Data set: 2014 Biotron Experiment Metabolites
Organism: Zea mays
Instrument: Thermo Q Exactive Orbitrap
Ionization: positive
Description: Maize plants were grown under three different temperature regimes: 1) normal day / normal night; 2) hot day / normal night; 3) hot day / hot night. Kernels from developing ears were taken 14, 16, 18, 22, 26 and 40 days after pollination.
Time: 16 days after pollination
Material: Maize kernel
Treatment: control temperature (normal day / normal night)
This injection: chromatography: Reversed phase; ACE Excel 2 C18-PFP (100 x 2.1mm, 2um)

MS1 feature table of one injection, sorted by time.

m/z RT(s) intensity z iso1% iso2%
161.0298 40 2.1e5 - - -
267.0134 40 1.9e5 - - -
184.9600 40 1.9e5 - - -
185.0409 40 1.8e5 - - -
109.0057 40 1.8e5 - - -
250.9335 40 1.8e5 - - -
157.0097 40 1.8e5 - - -
403.9375 40 1.8e5 - - -
83.0154 40 1.8e5 - - -
384.9242 40 1.7e5 - - -
232.9995 40 1.7e5 - - -
285.0239 40 1.7e5 - - -
183.0617 40 1.6e5 - - -
210.9524 40 1.6e5 - - -
175.0453 40 1.4e5 - - -
382.9280 40 1.4e5 - - -
334.9617 40 1.2e5 - - -
172.0093 40 1.1e5 - - -
256.0152 40 1.1e5 - - -
196.9694 40 1.1e5 - - -
162.0249 40 1.1e5 - - -
236.9591 40 1.0e5 - - -
84.9605 40 1.0e6 - - -
216.9510 40 9.2e5 1 12 23
288.9553 40 8.8e5 1 32 30
151.9500 40 8.2e5 - - -
169.9605 40 5.6e5 - - -
94.0458 40 5.6e5 - - -
91.5431 40 5.1e5 - - -
153.9487 40 5.0e5 - - -
182.9623 40 4.9e5 - - -
126.9372 40 4.4e5 - - -
190.9795 40 4.2e5 - - -
158.9726 40 3.8e5 - - -
273.9494 40 3.8e5 - - -
257.9772 40 3.6e5 - - -
71.0300 40 3.6e5 - - -
81.5214 40 3.5e5 - - -
160.9934 40 3.1e5 - - -
266.0167 40 3.1e5 - - -
261.0051 40 3.0e5 - - -
148.9433 40 2.9e5 - - -
240.9175 40 2.9e5 - - -
217.9892 40 2.7e5 - - -
262.9235 40 2.4e5 - - -
135.9565 40 2.4e5 - - -
208.9552 40 2.3e5 - - -
117.9462 40 2.2e5 - - -
270.9458 40 2.1e5 - - -
194.9732 40 2.1e5 - - -
70.9804 40 2.1e5 - - -
166.9865 40 2.0e5 - - -
269.9489 40 2.0e5 - - -
272.9525 40 1.6e5 - - -
244.9128 40 1.6e5 - - -
272.9420 40 1.5e5 - - -
172.9424 40 1.4e5 - - -
173.0299 40 1.3e5 - - -
333.9654 40 1.3e5 - - -
183.9631 40 1.2e5 - - -
423.9556 40 1.1e5 - - -
215.9938 40 1.0e5 - - -
404.9339 40 1.0e5 - - -
148.9762 41 1.0e6 - - -
162.0076 41 7.3e5 - - -
234.9616 41 6.1e5 - - -
255.9388 41 5.8e5 - - -
130.9655 41 5.6e5 - - -
239.9664 41 2.9e5 - - -
179.0038 41 2.7e5 - - -
265.9305 41 2.2e5 - - -
152.9978 41 1.7e5 - - -
190.9887 41 1.4e5 - - -
138.9916 41 1.3e5 - - -
116.0711 41 5.4e5 - - -
330.9313 41 1.2e5 - - -
221.1498 41 9.8e4 - - -
215.0878 41 7.4e5 - - -
301.0736 41 2.0e5 - - -
84.0816 41 1.6e5 - - -
148.1101 41 1.5e5 - - -
284.9341 42 5.6e5 - - -
350.8853 42 5.3e5 1 30 41
220.9311 42 2.2e5 - - -
286.9323 42 2.2e5 - - -
436.8449 42 1.2e5 - - -
408.8479 42 9.5e4 - - -
304.8928 42 5.5e5 1 15 30
518.8095 42 4.0e5 1 31 61
253.0439 42 3.1e5 - - -
388.8543 42 3.0e5 - - -
434.8470 42 2.8e5 - - -
337.0048 42 2.4e5 - - -
324.8613 42 2.0e5 - - -
169.0950 42 1.3e5 - - -
168.9216 42 1.2e5 - - -
390.8515 42 9.5e4 - - -
378.8282 42 9.0e4 - - -
404.8276 42 1.4e6 1 16 36
488.7886 42 1.0e6 1 20 53
336.8436 42 4.7e5 - - -
472.8162 42 3.6e5 - - -
252.8827 42 2.9e5 - - -
289.1162 42 2.8e5 - - -
420.9667 42 2.3e5 - - -
294.8671 42 2.1e5 - - -
352.8165 42 2.0e5 - - -
420.8048 42 1.5e5 - - -
504.7668 42 1.5e5 - - -
556.7767 42 1.4e5 - - -
474.8133 42 1.3e5 - - -
338.8418 42 1.2e5 - - -
504.9288 42 1.2e5 - - -
268.8554 42 1.1e5 - - -
228.9095 42 1.1e5 - - -
572.7509 43 4.4e5 1 20 64
656.7126 43 2.5e5 - - -
658.7121 43 1.7e5 - - -
426.8233 43 1.5e5 - - -
510.7835 43 1.5e5 - - -
740.6741 43 1.2e5 - - -
640.7399 43 1.2e5 - - -
492.7852 43 1.1e5 - - -
342.8604 43 9.4e4 - - -
442.7964 43 1.3e6 1 5 34
390.9466 43 6.9e5 1 11 33
306.9865 43 6.4e5 - - -
106.9512 43 5.6e5 - - -
98.0010 43 5.5e5 - - -
710.6564 43 3.6e5 1 17 67
794.6153 43 2.1e5 - - -
474.9097 43 1.9e5 - - -
558.8698 43 1.7e5 - - -
642.8327 43 1.6e5 - - -
796.6162 43 1.5e5 - - -
209.0089 43 1.5e5 - - -
308.9844 43 1.4e5 - - -
696.6793 43 1.2e5 - - -
594.7459 43 1.1e5 - - -
778.6435 43 1.0e5 - - -
644.8293 43 1.0e5 - - -
526.7572 43 1.2e6 1 8 40
358.8342 43 1.2e6 1 5 28
294.8431 43 1.2e6 - - -
626.6944 43 8.6e5 1 10 58
546.7271 43 5.9e5 - - -
126.9213 43 5.5e5 - - -
210.8823 43 4.7e5 - - -
462.7668 43 4.1e5 - - -
610.7200 43 3.6e5 - - -
225.0229 43 3.0e5 - - -
612.7183 43 2.1e5 - - -
378.8048 43 2.0e5 - - -
694.6825 43 1.9e5 - - -
258.8994 43 1.9e5 - - -
630.6916 43 1.4e5 - - -
878.5782 43 1.3e5 - - -
880.5765 43 1.1e5 - - -
282.1372 44 1.6e6 1 12 4
79.9905 44 6.1e5 - - -
84.9120 44 3.2e5 - - -
86.9094 44 1.5e5 - - -
285.9917 44 1.4e5 - - -
98.9962 44 1.0e5 - - -
530.7544 44 9.9e4 - - -
548.6977 44 5.2e5 - - -
632.6600 44 3.1e5 - - -
716.6196 44 2.2e5 - - -
634.6576 44 2.0e5 - - -
626.7885 44 1.4e5 - - -
800.5818 44 1.4e5 - - -
220.1180 44 1.2e5 - - -
168.8728 44 1.2e5 - - -
376.9041 44 1.2e5 - - -
710.7516 44 1.2e5 - - -
544.8255 44 1.0e5 - - -
410.7940 44 1.0e5 - - -
202.0300 44 1.5e6 1 7 6
374.9042 44 7.8e5 - - -
298.8114 44 6.8e5 - - -
464.7365 44 6.7e5 - - -
382.7735 44 5.4e5 - - -
364.8005 44 3.6e5 - - -
466.7353 44 3.0e5 - - -
550.6963 44 2.5e5 - - -
448.7625 44 2.4e5 - - -
315.9498 44 2.2e5 - - -
319.8743 44 1.8e5 - - -
165.0734 44 1.7e5 - - -
418.7310 44 1.5e5 - - -
235.9125 44 1.5e5 - - -
420.9105 44 1.5e5 - - -
517.8076 44 1.4e5 - - -
216.8482 44 1.3e5 - - -
601.7687 44 1.3e5 - - -
326.8326 44 1.2e5 - - -
532.7250 44 1.2e5 - - -
396.0572 44 1.1e5 - - -
366.7994 44 9.2e4 - - -
399.9111 44 9.2e4 - - -
292.9341 45 8.8e5 - - -
231.9891 45 8.4e5 1 6 12
265.9233 45 7.8e5 - - -
349.8842 45 6.1e5 - - -
348.7845 45 5.7e5 - - -
280.8398 45 3.9e5 - - -
127.1235 45 3.2e5 - - -
432.7467 45 2.8e5 - - -
280.8187 45 2.7e5 - - -
376.8942 45 2.6e5 - - -
294.9321 45 2.1e5 - - -
433.8468 45 2.1e5 - - -
510.8385 45 2.1e5 - - -
153.9496 45 2.0e5 - - -
267.9211 45 1.9e5 - - -
282.8166 45 1.5e5 - - -
350.7824 45 1.5e5 - - -
333.9103 45 1.3e5 - - -
332.8106 45 1.0e5 - - -
255.8941 45 1.0e5 - - -
470.7033 45 9.5e4 - - -
288.8765 45 9.0e4 - - -
112.8963 45 1.3e6 - - -
196.8783 45 7.8e5 - - -
251.0306 45 7.2e5 - - -
218.0426 45 4.4e5 - - -
114.8932 45 4.0e5 - - -
355.8500 45 2.4e5 - - -
317.8946 45 1.8e5 - - -
331.8739 45 1.7e5 - - -
382.8612 45 1.5e5 - - -
217.9386 45 1.3e5 - - -
439.8110 45 1.1e5 - - -
198.8764 45 1.1e5 - - -
286.7850 45 9.9e4 - - -
293.9185 45 9.9e4 - - -
338.1860 45 1.2e6 - - -
247.9128 45 4.1e5 - - -
344.9058 45 3.6e5 - - -
312.8271 45 3.3e5 - - -
446.7628 45 3.1e5 - - -
144.0060 45 2.5e5 - - -
157.0743 45 1.2e5 - - -
309.1660 45 9.5e4 - - -
418.9527 45 9.2e4 - - -
320.1457 46 9.7e5 1 13 -
158.9223 46 9.3e5 - - -
472.8828 46 6.6e5 - - -
192.9989 46 4.7e5 - - -
434.9273 46 4.5e5 - - -
110.0718 46 3.3e5 - - -
366.0794 46 3.3e5 - - -
320.9747 46 3.2e5 - - -
294.8550 46 3.1e5 - - -
306.9496 46 3.1e5 - - -
234.1813 46 2.9e5 - - -
142.0268 46 2.8e5 - - -
167.9651 46 2.6e5 - - -
179.9828 46 2.5e5 - - -
272.8730 46 2.3e5 - - -
383.8449 46 2.2e5 - - -
358.1010 46 2.1e5 - - -
278.0638 46 2.1e5 - - -
596.9799 46 1.9e5 - - -
306.9382 46 1.7e5 - - -
224.0764 46 1.6e5 - - -
474.8813 46 1.5e5 - - -
202.9805 46 1.4e5 - - -
237.1081 46 1.4e5 - - -
481.8224 46 1.4e5 - - -
608.8139 46 1.4e5 - - -
430.7883 46 1.4e5 - - -
207.0059 46 1.3e5 - - -
249.9283 46 1.2e5 - - -
570.8588 46 1.1e5 - - -
128.0325 46 1.0e5 - - -
384.8661 46 1.0e5 - - -
379.9656 46 1.0e5 - - -
155.0429 46 9.2e5 - - -
176.1164 46 8.4e5 - - -
87.0561 46 6.8e5 - - -
345.8894 46 6.8e5 - - -
74.0245 46 6.4e5 - - -
149.0802 46 3.8e5 - - -
393.0906 46 3.3e5 - - -
292.1982 46 2.1e5 - - -
347.8870 46 1.7e5 - - -
456.9081 46 1.6e5 - - -
307.9334 46 1.2e5 - - -
634.9336 46 1.2e5 - - -
380.9496 46 1.2e5 - - -
158.0926 46 1.1e5 - - -
559.0225 46 1.0e5 - - -
210.9770 46 6.0e5 - - -
110.0275 46 5.9e5 - - -
248.9330 46 5.1e5 - - -
268.9827 46 3.4e5 - - -
150.0761 46 2.3e5 - - -
149.9929 46 2.2e5 - - -
329.9156 46 2.1e5 - - -
389.0247 46 1.5e5 - - -
135.0420 46 1.4e5 - - -
293.1168 46 1.4e5 - - -
176.0406 46 1.1e5 - - -
250.9311 46 1.1e5 - - -
203.1027 46 9.1e4 - - -
350.0842 46 1.0e6 1 7 -
207.0143 46 7.3e5 - - -
394.0742 46 5.8e5 - - -
320.9651 46 5.5e5 - - -
249.0459 46 5.3e5 - - -
128.0112 46 4.3e5 - - -
195.9776 46 4.1e5 - - -
256.9825 46 3.3e5 - - -
130.0978 46 1.9e5 - - -
243.1075 46 1.8e5 - - -
203.2234 46 1.6e5 - - -
305.0033 46 1.6e5 - - -
188.9117 46 1.2e5 - - -
300.8681 46 1.1e5 - - -
304.9914 46 1.1e5 - - -
354.9588 46 1.1e5 - - -
342.9471 46 9.6e4 - - -
84.0453 47 1.0e6 - - -
74.0245 47 6.6e5 - - -
158.0215 47 3.7e5 - - -
407.1061 47 2.5e5 - - -
302.9879 47 2.4e5 - - -
358.9213 47 2.2e5 - - -
112.0375 47 1.8e5 - - -
72.0453 47 1.7e5 - - -
320.0060 47 1.2e5 - - -
359.0852 47 4.3e5 - - -
357.9624 47 4.1e5 - - -
136.0493 47 3.2e5 - - -
293.1457 47 2.9e5 - - -
251.1599 47 2.8e5 - - -
380.0956 47 2.7e5 - - -
151.0480 47 2.2e5 - - -
259.9854 47 2.2e5 - - -
164.0974 47 1.8e5 - - -
393.9817 47 1.7e5 - - -
398.8450 47 1.5e5 - - -
162.9560 47 1.5e5 - - -
251.0609 47 1.5e5 - - -
341.0011 47 1.5e5 - - -
142.0476 47 1.5e5 - - -
156.0425 47 1.4e6 - - -
281.0633 47 9.3e5 1 6 -
358.1851 47 7.7e5 - - -
309.0580 47 7.7e5 - - -
262.9119 47 7.3e5 - - -
279.0472 47 7.0e5 - - -
208.0485 47 6.4e5 - - -
316.1240 47 4.5e5 - - -
193.0633 47 3.6e5 - - -
308.2182 47 3.5e5 - - -
262.0686 47 3.3e5 - - -
482.0586 47 2.7e5 - - -
302.1446 47 2.7e5 - - -
288.1291 47 2.5e5 - - -
251.0526 47 2.4e5 - - -
117.0381 47 2.2e5 - - -
520.0151 47 1.9e5 - - -
164.1312 47 1.8e5 - - -
210.0459 47 1.7e5 - - -
101.0716 48 1.5e6 - - -
206.0555 48 1.4e6 - - -
224.9560 48 1.0e6 - - -
168.0058 48 8.4e5 - - -
174.8868 48 6.1e5 - - -
202.0598 48 5.3e5 - - -
258.1185 48 3.0e5 - - -
276.0480 48 2.6e5 - - -
367.1388 48 2.4e5 - - -
387.1471 48 2.2e5 - - -
329.0034 48 2.0e5 - - -
310.8194 48 1.6e5 - - -
283.0955 48 1.4e5 - - -
170.0580 48 1.1e6 - - -
188.0667 48 7.2e5 - - -
224.1131 48 5.8e5 - - -
292.0919 48 3.9e5 - - -
132.0658 48 3.6e5 - - -
256.1028 48 2.9e5 - - -
191.0319 48 2.9e5 - - -
235.0214 48 2.7e5 - - -
266.1057 48 2.2e5 - - -
192.0557 48 1.9e5 - - -
152.0375 48 1.8e5 - - -
208.9822 48 1.7e5 - - -
121.0629 48 1.7e5 - - -
501.0892 48 1.4e5 - - -
223.9725 48 1.4e6 - - -
161.1287 48 6.8e5 - - -
208.0135 48 6.4e5 - - -
87.0448 48 5.4e5 - - -
228.1445 48 2.9e5 - - -
153.0757 48 2.2e5 - - -
340.0192 48 2.2e5 - - -
